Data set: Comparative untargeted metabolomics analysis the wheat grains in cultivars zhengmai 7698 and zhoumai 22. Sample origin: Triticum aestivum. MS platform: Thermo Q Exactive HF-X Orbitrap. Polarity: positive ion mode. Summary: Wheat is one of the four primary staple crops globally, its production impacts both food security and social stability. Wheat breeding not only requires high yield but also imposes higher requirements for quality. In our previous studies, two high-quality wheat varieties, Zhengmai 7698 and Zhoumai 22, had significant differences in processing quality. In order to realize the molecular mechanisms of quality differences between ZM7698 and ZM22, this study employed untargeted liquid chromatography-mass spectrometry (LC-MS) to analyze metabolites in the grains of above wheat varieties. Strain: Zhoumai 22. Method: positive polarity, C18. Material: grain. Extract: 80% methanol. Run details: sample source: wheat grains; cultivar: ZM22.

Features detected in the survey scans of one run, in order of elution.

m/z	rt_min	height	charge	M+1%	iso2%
139.1117	9.32	8.1e6	-	-	-
444.3371	9.32	4.1e6	-	-	-
147.1168	9.32	2.5e7	-	-	-
135.1168	9.32	1.9e7	-	-	-
182.1541	9.32	1.6e7	-	-	-
179.1795	9.32	1.6e7	-	-	-
221.6267	9.32	1.4e7	-	-	-
219.2107	9.32	1.2e7	1	25	-
1278.9067	9.32	1.2e7	-	-	-
221.1901	9.32	1.1e7	-	-	-
151.1117	9.32	1.1e7	-	-	-
151.1481	9.32	1.1e7	-	-	-
167.1432	9.32	1.1e7	-	-	-
154.1226	9.32	9.0e6	-	-	-
627.4945	9.32	8.1e6	-	-	-
1280.9193	9.32	5.7e6	-	-	-
425.2655	9.32	5.5e6	-	-	-
131.0855	9.32	4.7e6	-	-	-
530.3208	9.32	4.5e6	-	-	-
161.1325	9.33	2.8e7	1	17	-
123.1170	9.33	2.2e7	1	14	-
586.3093	9.33	1.6e7	1	26	-
207.1744	9.33	1.6e7	-	-	-
313.2729	9.33	1.4e7	1	26	-
165.1638	9.33	1.4e7	-	-	-
179.1430	9.33	1.3e7	-	-	-
399.3080	9.33	1.2e7	-	-	-
221.2264	9.33	7.4e6	-	-	-
718.1208	9.33	6.2e6	2	102	-
303.2916	9.33	6.2e6	-	-	-
922.7282	9.33	5.1e6	-	-	-
526.3806	9.33	3.9e6	-	-	-
478.3273	9.33	3.8e6	-	-	-
189.1638	9.34	2.4e7	1	20	-
318.2102	9.34	1.7e7	1	23	-
168.1384	9.34	1.4e7	-	-	-
459.2479	9.34	1.4e7	-	-	-
195.1745	9.34	6.3e6	-	-	-
336.2214	9.34	5.7e6	-	-	-
319.1944	9.34	4.6e6	-	-	-
